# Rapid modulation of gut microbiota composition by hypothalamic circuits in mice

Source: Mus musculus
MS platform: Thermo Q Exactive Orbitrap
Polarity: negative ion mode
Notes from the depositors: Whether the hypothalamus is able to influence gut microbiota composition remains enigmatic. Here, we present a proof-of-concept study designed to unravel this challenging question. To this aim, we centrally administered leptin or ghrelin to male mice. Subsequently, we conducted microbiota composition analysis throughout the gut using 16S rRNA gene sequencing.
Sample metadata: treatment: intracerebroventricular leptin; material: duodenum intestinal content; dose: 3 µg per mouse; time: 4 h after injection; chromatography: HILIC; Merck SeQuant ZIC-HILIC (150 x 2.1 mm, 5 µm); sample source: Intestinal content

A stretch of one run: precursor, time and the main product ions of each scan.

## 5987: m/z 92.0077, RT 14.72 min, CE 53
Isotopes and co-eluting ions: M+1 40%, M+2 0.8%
(55.638 73)
(58.440 73)
(59.665 75)
(65.015 83)
(65.870 79)
(82.843 86)
(87.467 100)

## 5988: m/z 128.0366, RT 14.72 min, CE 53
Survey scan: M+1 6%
(51.031 5)
(77.024 7)
(79.030 7)
(91.084 6)
(91.991 8)
(101.140 6)
(128.037 100)

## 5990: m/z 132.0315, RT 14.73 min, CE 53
(67.624 54)
(75.145 46)
(91.991 100)
(92.434 46)

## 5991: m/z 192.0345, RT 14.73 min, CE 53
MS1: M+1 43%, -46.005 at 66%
(54.685 37)
(65.334 42)
(91.991 100)
(124.300 50)
(141.123 52)

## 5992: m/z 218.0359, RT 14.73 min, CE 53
(53.428 24)
(53.667 28)
(54.196 24)
(62.682 28)
(69.099 24)
(78.960 100)
(108.743 29)
(109.708 27)
(204.337 31)

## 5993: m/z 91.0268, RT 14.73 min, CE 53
(50.571 91)
(55.198 75)
(59.695 91)
(71.820 100)
(79.940 76)

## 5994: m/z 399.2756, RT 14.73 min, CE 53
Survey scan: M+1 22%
(52.435 72)
(56.579 78)
(57.832 89)
(72.189 90)
(86.434 83)
(94.589 89)
(95.110 95)
(133.391 100)
(155.569 87)
(198.740 97)

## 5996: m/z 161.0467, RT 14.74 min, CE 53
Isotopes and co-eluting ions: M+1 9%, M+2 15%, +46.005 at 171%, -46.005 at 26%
(52.789 66)
(55.612 72)
(59.689 68)
(61.780 62)
(69.149 66)
(78.175 69)
(91.993 100)
(97.500 73)

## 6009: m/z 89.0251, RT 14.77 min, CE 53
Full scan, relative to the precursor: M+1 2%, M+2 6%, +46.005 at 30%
(69.011 1)
(71.014 2)
(87.009 2)
(89.025 100)

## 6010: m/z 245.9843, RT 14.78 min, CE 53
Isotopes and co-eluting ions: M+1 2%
(61.988 100)
(68.996 3)
(91.990 3)

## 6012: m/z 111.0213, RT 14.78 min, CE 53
(61.895 20)
(69.704 24)
(78.960 91)
(89.642 23)
(99.675 26)
(111.021 100)

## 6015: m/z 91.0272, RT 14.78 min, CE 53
(56.170 83)
(64.597 84)
(74.858 87)
(75.048 98)
(76.731 77)
(78.039 100)
(80.148 82)
(82.067 83)
(82.547 88)
(85.217 92)

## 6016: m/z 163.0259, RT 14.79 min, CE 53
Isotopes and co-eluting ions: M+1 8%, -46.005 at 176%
(51.663 81)
(89.409 88)
(124.547 90)
(155.636 100)

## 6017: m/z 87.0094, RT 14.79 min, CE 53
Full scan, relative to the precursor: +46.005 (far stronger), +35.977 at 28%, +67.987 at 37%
(53.612 93)
(67.844 100)

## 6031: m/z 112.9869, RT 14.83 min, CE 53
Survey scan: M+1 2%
(68.996 100)
(91.993 3)
(112.987 4)

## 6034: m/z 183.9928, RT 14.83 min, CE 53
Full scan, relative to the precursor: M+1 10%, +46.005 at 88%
(60.267 10)
(63.645 11)
(68.996 100)
(69.999 56)
(88.797 10)
(113.991 25)
(150.290 12)
(182.309 10)

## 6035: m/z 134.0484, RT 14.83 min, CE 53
(50.315 19)
(53.160 16)
(55.416 16)
(74.387 18)
(86.730 26)
(107.038 46)
(116.009 36)
(134.049 100)

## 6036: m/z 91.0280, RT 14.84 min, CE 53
(57.927 75)
(60.097 79)
(63.899 86)
(72.841 100)
(77.697 77)
(82.160 89)

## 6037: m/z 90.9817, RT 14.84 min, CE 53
(50.238 76)
(59.936 76)
(65.238 84)
(74.239 98)
(78.127 100)

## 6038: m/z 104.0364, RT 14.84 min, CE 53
(58.905 30)
(72.009 44)
(74.025 100)
(85.069 37)
(91.991 87)
(104.037 44)

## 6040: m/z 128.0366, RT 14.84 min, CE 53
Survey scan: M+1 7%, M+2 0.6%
(51.787 39)
(53.103 32)
(58.132 45)
(59.118 38)
(59.520 43)
(62.488 39)
(84.944 100)
(85.936 43)
(100.700 49)

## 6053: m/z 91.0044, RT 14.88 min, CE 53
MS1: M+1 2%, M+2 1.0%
(62.101 100)
(72.682 93)
(87.261 88)

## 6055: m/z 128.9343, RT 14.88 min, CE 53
(55.842 20)
(59.173 20)
(65.198 21)
(75.327 25)
(78.389 23)
(81.755 24)
(84.944 100)
(91.136 24)
(98.135 23)
(101.287 26)
(123.315 33)

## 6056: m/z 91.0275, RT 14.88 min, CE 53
(53.194 95)
(59.533 88)
(79.970 100)
(81.333 84)

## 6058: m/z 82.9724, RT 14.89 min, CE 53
(58.919 75)
(72.133 100)
(73.123 82)

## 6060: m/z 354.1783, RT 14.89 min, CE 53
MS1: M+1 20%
(80.039 58)
(81.046 100)
(110.073 100)
(117.943 55)
(122.032 62)
(142.934 60)
(154.063 67)
(263.059 74)
(286.295 64)
(354.178 65)

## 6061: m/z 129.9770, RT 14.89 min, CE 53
(61.988 100)
(62.697 16)
(69.571 16)
(74.195 18)
(85.508 16)
(86.714 19)
(88.042 20)
(100.233 17)
(101.209 18)
(120.548 17)

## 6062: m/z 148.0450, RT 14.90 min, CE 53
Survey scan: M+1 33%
(65.267 86)
(67.452 74)
(79.902 67)
(91.991 100)
(124.043 78)

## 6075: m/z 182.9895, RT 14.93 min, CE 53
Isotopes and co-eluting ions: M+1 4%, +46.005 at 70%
(68.996 100)
(112.987 23)

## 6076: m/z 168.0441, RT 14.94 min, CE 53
(58.854 3)
(62.473 5)
(74.002 4)
(78.959 100)
(82.193 3)
(91.990 6)
(108.194 4)
(126.420 4)
(133.567 4)

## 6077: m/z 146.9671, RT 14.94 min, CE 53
(58.039 4)
(61.988 100)
(91.993 11)
(103.971 4)

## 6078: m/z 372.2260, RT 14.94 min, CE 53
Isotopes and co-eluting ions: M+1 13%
(171.834 75)
(255.904 99)
(317.382 86)
(352.709 100)
(372.225 97)

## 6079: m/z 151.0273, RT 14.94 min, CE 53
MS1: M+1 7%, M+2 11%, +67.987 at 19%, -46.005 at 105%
(51.900 35)
(53.936 50)
(91.990 51)
(108.021 59)
(151.027 100)

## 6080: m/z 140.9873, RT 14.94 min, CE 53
(59.956 49)
(85.028 54)
(90.113 63)
(91.987 75)
(91.993 100)
(127.916 55)
(132.146 58)

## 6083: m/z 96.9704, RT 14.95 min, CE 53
(64.507 4)
(78.959 100)
(79.958 71)
(85.535 4)

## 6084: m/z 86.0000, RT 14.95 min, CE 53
(56.203 37)
(86.000 100)

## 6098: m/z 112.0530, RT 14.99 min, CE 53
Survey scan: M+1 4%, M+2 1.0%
(61.767 2)
(68.002 3)
(75.655 2)
(112.053 100)

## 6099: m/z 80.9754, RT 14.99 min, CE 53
(51.923 81)
(72.378 100)

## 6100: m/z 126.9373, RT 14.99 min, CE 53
(69.216 14)
(82.947 100)
(90.886 14)
(91.990 28)

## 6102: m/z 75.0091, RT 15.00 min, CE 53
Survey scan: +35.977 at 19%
(58.366 14)
(75.009 100)

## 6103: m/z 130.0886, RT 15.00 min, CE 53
(61.988 100)
(88.041 35)
(91.992 22)
(130.089 35)

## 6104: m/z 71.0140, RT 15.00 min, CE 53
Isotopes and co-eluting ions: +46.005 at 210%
(56.547 15)
(71.014 100)

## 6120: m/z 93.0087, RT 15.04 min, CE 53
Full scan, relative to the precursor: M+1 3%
(74.620 94)
(79.907 100)
(88.638 96)

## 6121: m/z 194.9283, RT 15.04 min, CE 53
(79.958 13)
(96.961 100)

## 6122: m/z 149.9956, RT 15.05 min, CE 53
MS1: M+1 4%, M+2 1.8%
(50.871 46)
(53.601 42)
(53.617 42)
(56.357 49)
(57.363 43)
(60.389 50)
(63.388 42)
(91.993 100)
(114.413 47)
(129.228 52)
(149.996 68)

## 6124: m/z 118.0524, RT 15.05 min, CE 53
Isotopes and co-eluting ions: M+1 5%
(59.060 33)
(74.025 100)
(91.989 34)
(91.993 39)

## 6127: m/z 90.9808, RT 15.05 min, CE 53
(56.403 93)
(59.122 90)
(64.187 93)
(70.825 97)
(78.356 100)

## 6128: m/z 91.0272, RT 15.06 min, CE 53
(54.599 95)
(61.435 100)

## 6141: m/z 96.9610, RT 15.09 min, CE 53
(78.959 3)
(79.958 36)
(96.961 100)

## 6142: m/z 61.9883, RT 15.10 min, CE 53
(61.988 100)

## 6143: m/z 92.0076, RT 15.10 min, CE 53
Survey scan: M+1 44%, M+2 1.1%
(68.215 92)
(75.782 100)

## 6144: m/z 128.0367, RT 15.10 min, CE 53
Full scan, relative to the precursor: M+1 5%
(65.077 8)
(89.114 8)
(97.906 9)
(128.037 100)

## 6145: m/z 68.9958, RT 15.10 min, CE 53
(50.641 100)
(55.944 78)

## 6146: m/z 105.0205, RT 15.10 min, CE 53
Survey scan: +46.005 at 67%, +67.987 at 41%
(59.014 100)
(68.631 13)
(78.266 11)
(91.990 13)
(105.021 29)

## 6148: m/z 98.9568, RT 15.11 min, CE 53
(81.954 38)
(91.945 3)
(98.957 100)

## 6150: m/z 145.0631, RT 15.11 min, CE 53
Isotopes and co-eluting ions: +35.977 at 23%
(61.834 51)
(82.697 55)
(91.992 100)
(92.748 56)
(99.171 57)
(109.377 59)

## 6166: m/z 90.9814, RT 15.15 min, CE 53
(50.060 78)
(52.688 79)
(74.624 93)
(78.497 100)
(86.708 90)

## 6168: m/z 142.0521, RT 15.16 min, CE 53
(50.266 89)
(52.056 72)
(53.210 77)
(103.502 90)
(119.317 88)
(138.563 100)

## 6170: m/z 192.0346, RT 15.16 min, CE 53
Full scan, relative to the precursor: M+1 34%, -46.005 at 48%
(59.056 60)
(61.988 61)
(74.081 60)
(91.990 100)
(124.036 58)
(125.897 72)
(128.860 62)

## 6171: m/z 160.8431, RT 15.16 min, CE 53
(81.014 44)
(90.725 55)
(91.991 63)
(100.441 60)
(160.843 100)

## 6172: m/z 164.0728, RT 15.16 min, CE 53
(50.684 65)
(55.183 60)
(60.944 79)
(66.549 67)
(91.992 100)
(111.616 82)
(145.876 74)

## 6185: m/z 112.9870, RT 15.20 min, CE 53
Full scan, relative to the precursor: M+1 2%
(68.996 100)
(91.993 3)
(112.987 4)

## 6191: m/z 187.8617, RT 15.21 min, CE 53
(51.002 12)
(52.014 12)
(61.933 11)
(61.988 100)
(89.964 14)
(91.990 26)
(141.870 53)
(159.881 19)

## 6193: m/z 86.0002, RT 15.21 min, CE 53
(53.194 72)
(61.579 60)
(70.112 61)
(71.411 100)
(82.265 66)

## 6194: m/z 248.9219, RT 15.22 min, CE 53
(52.326 43)
(53.395 62)
(70.861 63)
(83.719 55)
(83.839 47)
(84.695 58)
(86.366 51)
(90.619 51)
(91.993 75)
(99.927 100)
(140.896 56)
(142.730 55)

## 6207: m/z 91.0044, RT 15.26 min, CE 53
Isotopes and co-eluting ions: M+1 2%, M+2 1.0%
(50.624 100)
(58.750 90)
(60.364 93)
(66.777 91)

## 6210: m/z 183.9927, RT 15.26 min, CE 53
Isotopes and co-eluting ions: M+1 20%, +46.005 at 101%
(68.996 100)
(69.999 55)
(91.989 14)
(112.987 12)
(113.990 26)

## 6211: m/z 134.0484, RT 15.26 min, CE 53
(66.074 14)
(91.993 21)
(107.038 32)
(134.049 100)

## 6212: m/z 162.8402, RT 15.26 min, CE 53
(53.510 23)
(58.297 24)
(70.017 24)
(78.309 26)
(91.990 49)
(98.692 34)
(162.841 100)

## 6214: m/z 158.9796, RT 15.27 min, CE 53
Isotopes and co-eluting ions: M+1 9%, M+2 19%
(58.080 59)
(86.019 77)
(91.990 95)
(102.990 100)
(121.114 78)
(130.985 74)

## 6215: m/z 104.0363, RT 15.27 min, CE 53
(66.321 44)
(66.460 50)
(72.010 66)
(74.025 100)
(75.149 51)
(93.354 48)
(98.274 52)
(99.598 45)
(104.037 55)

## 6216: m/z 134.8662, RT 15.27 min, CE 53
(65.015 51)
(66.010 15)
(82.909 5)
(89.025 15)
(92.026 100)
(134.867 39)

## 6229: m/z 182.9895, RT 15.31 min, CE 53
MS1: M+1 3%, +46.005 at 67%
(68.996 100)
(112.987 24)

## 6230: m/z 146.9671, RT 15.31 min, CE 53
(61.988 100)
